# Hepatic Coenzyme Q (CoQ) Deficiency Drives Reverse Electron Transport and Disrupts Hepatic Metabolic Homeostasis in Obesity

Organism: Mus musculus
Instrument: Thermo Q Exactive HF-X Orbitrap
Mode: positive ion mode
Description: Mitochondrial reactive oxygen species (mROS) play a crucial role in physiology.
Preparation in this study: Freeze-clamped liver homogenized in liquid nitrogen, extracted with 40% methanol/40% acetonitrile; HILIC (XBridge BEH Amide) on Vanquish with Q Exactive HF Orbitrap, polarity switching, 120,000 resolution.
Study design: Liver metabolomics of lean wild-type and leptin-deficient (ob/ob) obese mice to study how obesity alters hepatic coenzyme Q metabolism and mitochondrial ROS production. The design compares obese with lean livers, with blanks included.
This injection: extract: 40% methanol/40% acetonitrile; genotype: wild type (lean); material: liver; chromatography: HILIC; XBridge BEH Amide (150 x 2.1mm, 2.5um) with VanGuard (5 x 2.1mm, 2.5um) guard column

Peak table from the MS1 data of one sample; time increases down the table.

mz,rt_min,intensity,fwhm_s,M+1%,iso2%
130.050,5.46,1.1e5,6,-,-
258.584,5.46,8.3e4,6,-,-
172.061,5.46,7.9e4,6,-,-
133.960,5.46,6.3e4,17,-,-
233.051,5.46,6.3e4,6,-,-
220.069,5.46,6.1e4,8,-,-
241.020,5.46,5.1e4,6,-,-
301.036,5.46,4.7e4,5,-,-
145.979,5.46,3.9e4,23,-,-
174.124,5.46,3.6e4,5,-,-
336.097,5.46,3.4e4,5,-,-
261.004,5.46,3.2e4,6,-,-
413.266,5.46,3.1e4,23,36,-
120.982,5.46,3.1e4,16,-,-
418.100,5.46,2.3e4,5,-,-
194.079,5.46,2.2e4,17,-,-
320.065,5.46,2.1e4,13,-,-
234.065,5.46,2.0e4,8,-,-
115.087,5.46,1.9e4,34,-,-
123.965,5.48,2.1e5,20,-,-
359.124,5.48,1.6e5,17,-,-
131.962,5.48,1.4e5,21,-,-
148.097,5.48,1.3e5,6,-,-
164.007,5.48,1.2e5,17,-,-
280.042,5.48,1.2e5,16,-,-
260.009,5.48,7.8e4,6,-,-
288.087,5.48,6.6e4,17,-,-
265.116,5.48,6.6e4,18,-,-
256.070,5.48,6.5e4,16,-,-
162.969,5.48,5.8e4,39,-,-
262.165,5.48,5.7e4,6,-,-
252.940,5.48,4.9e4,17,-,-
301.141,5.48,4.5e4,35,-,-
262.007,5.48,3.6e4,5,-,-
138.993,5.48,3.5e4,14,-,-
257.100,5.48,3.0e4,18,-,-
289.071,5.48,3.0e4,16,-,-
187.058,5.48,2.5e4,16,-,-
84.045,5.48,2.4e4,5,-,-
174.088,5.48,2.2e4,9,-,-
403.151,5.48,2.1e4,9,-,-
202.948,5.48,2.0e4,10,-,-
117.103,5.48,1.8e4,76,-,-
157.061,5.50,2.0e5,12,-,-
254.071,5.50,1.4e5,17,-,-
361.042,5.50,9.5e4,17,-,-
203.000,5.50,7.0e4,11,-,-
239.103,5.50,6.2e4,37,-,-
383.024,5.50,5.8e4,17,-,-
250.941,5.50,5.6e4,19,-,-
386.124,5.50,5.1e4,17,-,-
377.007,5.50,4.9e4,19,-,-
165.139,5.50,4.1e4,30,-,-
459.010,5.50,3.8e4,16,-,-
170.079,5.50,3.1e4,9,-,-
231.084,5.50,2.9e4,27,-,-
111.056,5.50,2.3e4,16,-,-
196.145,5.50,2.3e4,32,-,-
315.087,5.50,2.3e4,14,-,-
197.165,5.50,2.2e4,38,-,-
196.181,5.50,2.0e4,30,-,-
243.095,5.52,6.8e4,6,-,-
145.109,5.52,4.5e4,4,-,-
152.949,5.52,4.1e4,18,-,-
221.063,5.52,2.5e4,11,-,-
285.056,5.52,2.2e4,14,-,-
339.060,5.54,2.2e5,14,11,-
270.131,5.54,1.9e5,6,-,-
176.165,5.54,1.6e5,6,-,-
225.035,5.54,1.4e5,16,-,-
282.155,5.54,1.1e5,6,-,-
309.049,5.54,8.4e4,10,-,-
225.207,5.54,7.5e4,34,-,-
249.028,5.54,4.8e4,11,-,-
211.058,5.54,3.9e4,5,-,-
284.963,5.54,3.9e4,13,-,-
443.045,5.54,3.8e4,14,-,-
481.084,5.54,3.4e4,13,-,-
283.032,5.54,3.2e4,13,-,-
335.125,5.54,2.6e4,30,-,-
617.091,5.54,2.5e4,10,-,-
263.056,5.54,2.5e4,14,-,-
89.072,5.54,2.5e4,63,-,-
212.897,5.54,2.5e4,23,-,-
147.978,5.54,2.4e4,16,-,-
101.108,5.54,2.4e4,9,-,-
435.058,5.54,2.1e4,6,-,-
483.063,5.54,2.1e4,11,-,-
261.077,5.54,2.1e4,14,-,-
519.031,5.54,2.1e4,6,-,-
219.018,5.56,2.2e5,14,-,-
241.000,5.56,1.8e5,19,7,-
178.123,5.56,1.4e5,34,-,-
421.063,5.56,1.1e5,14,17,-
198.097,5.56,8.4e4,14,-,-
165.064,5.56,7.9e4,7,-,-
430.162,5.56,6.8e4,17,-,-
497.049,5.56,5.5e4,14,-,-
121.099,5.56,5.3e4,5,-,-
263.074,5.56,5.2e4,16,-,-
240.056,5.56,4.6e4,16,-,-
180.087,5.56,4.5e4,14,-,-
147.048,5.56,4.1e4,5,-,-
380.107,5.56,4.0e4,11,-,-
263.061,5.56,3.7e4,14,-,-
226.116,5.56,3.5e4,8,-,-
146.165,5.56,3.5e4,33,-,-
200.546,5.56,3.4e4,7,-,-
135.003,5.56,3.4e4,14,-,-
437.028,5.56,3.3e4,14,-,-
165.014,5.56,3.3e4,16,-,-
191.039,5.56,3.1e4,7,-,-
164.074,5.56,2.5e4,5,-,-
330.098,5.56,2.2e4,14,-,-
303.087,5.56,2.2e4,14,-,-
145.014,5.56,2.0e4,18,-,-
297.049,5.56,1.9e4,11,-,-
154.947,5.56,1.8e4,13,-,-
457.161,5.56,1.8e4,13,-,-
143.082,5.58,1.5e5,7,-,-
177.139,5.58,9.5e4,33,-,-
152.071,5.58,7.3e4,27,-,-
90.092,5.58,5.3e4,23,-,-
267.968,5.58,4.8e4,18,-,-
435.120,5.58,4.1e4,5,-,-
269.966,5.58,4.1e4,18,-,-
242.054,5.58,2.4e4,14,-,-
123.092,5.58,2.0e4,31,-,-
330.137,5.58,1.8e4,26,-,-
155.043,5.60,9.5e4,6,-,-
323.003,5.60,5.7e4,19,-,-
174.113,5.60,4.2e4,9,-,-
242.953,5.60,2.9e4,17,-,-
202.069,5.60,2.5e4,18,-,-
273.167,5.60,2.4e4,21,-,-
210.899,5.60,2.4e4,20,-,-
220.118,5.60,2.3e4,6,-,-
207.057,5.60,2.0e4,33,-,-
175.083,5.60,1.8e4,22,-,-
106.087,5.63,1.7e5,6,-,-
138.053,5.63,1.5e5,7,-,-
222.112,5.63,3.5e4,29,-,-
170.129,5.63,3.0e4,32,-,-
161.165,5.63,2.6e4,39,-,-
70.066,5.65,2.2e5,8,-,-
236.021,5.65,1.0e5,6,-,-
254.031,5.65,2.7e4,6,-,-
394.010,5.65,2.4e4,6,-,-
462.959,5.65,2.1e4,12,-,-
253.239,5.65,1.9e4,32,-,-
341.985,5.65,1.8e4,6,-,-
400.027,5.65,1.8e4,6,-,-
214.039,5.67,2.2e5,8,8,-
318.024,5.67,8.2e4,8,-,-
242.038,5.67,3.4e4,6,-,-
162.113,5.67,3.3e4,8,-,-
276.013,5.67,2.4e4,7,-,-
226.165,5.67,2.0e4,6,-,-
223.008,5.67,1.8e4,13,-,-
274.060,5.70,8.7e4,6,-,-
288.149,5.70,6.9e4,6,-,-
479.151,5.70,5.1e4,6,-,-
296.042,5.70,3.6e4,7,-,-
292.017,5.70,3.2e4,8,-,-
157.097,5.70,2.9e4,7,-,-
168.150,5.70,2.2e4,34,-,-
96.081,5.70,1.9e4,38,-,-
176.023,5.72,5.7e4,15,-,-
241.050,5.72,4.6e4,41,-,-
162.006,5.72,3.9e4,16,-,-
176.983,5.72,3.7e4,35,-,-
134.118,5.72,3.7e4,6,-,-
183.025,5.72,3.0e4,62,-,-
281.952,5.72,2.5e4,12,-,-
456.942,5.72,2.2e4,13,-,-
177.007,5.75,1.9e5,39,-,-
344.985,5.75,1.8e5,16,9,-
137.108,5.75,1.6e5,34,9,-
218.034,5.75,1.5e5,41,-,-
302.974,5.75,1.4e5,15,8,27
268.998,5.75,1.2e5,13,-,-
116.986,5.75,9.7e4,39,-,-
420.971,5.75,7.4e4,16,-,-
380.956,5.75,6.0e4,16,-,-
111.092,5.75,5.7e4,39,-,-
219.109,5.75,5.4e4,37,-,-
226.988,5.75,5.2e4,15,-,-
96.958,5.75,5.0e4,11,-,-
378.960,5.75,4.1e4,12,-,-
140.997,5.75,3.8e4,15,-,-
213.970,5.75,2.9e4,12,-,-
81.045,5.75,2.8e4,10,-,-
195.018,5.75,2.7e4,15,-,-
299.970,5.75,2.5e4,15,-,-
280.926,5.75,2.4e4,12,-,-
182.026,5.75,2.2e4,9,-,-
384.977,5.75,2.2e4,10,-,-
222.055,5.75,1.8e4,39,-,-
138.968,5.77,1.7e5,15,-,-
244.932,5.77,1.2e5,13,-,-
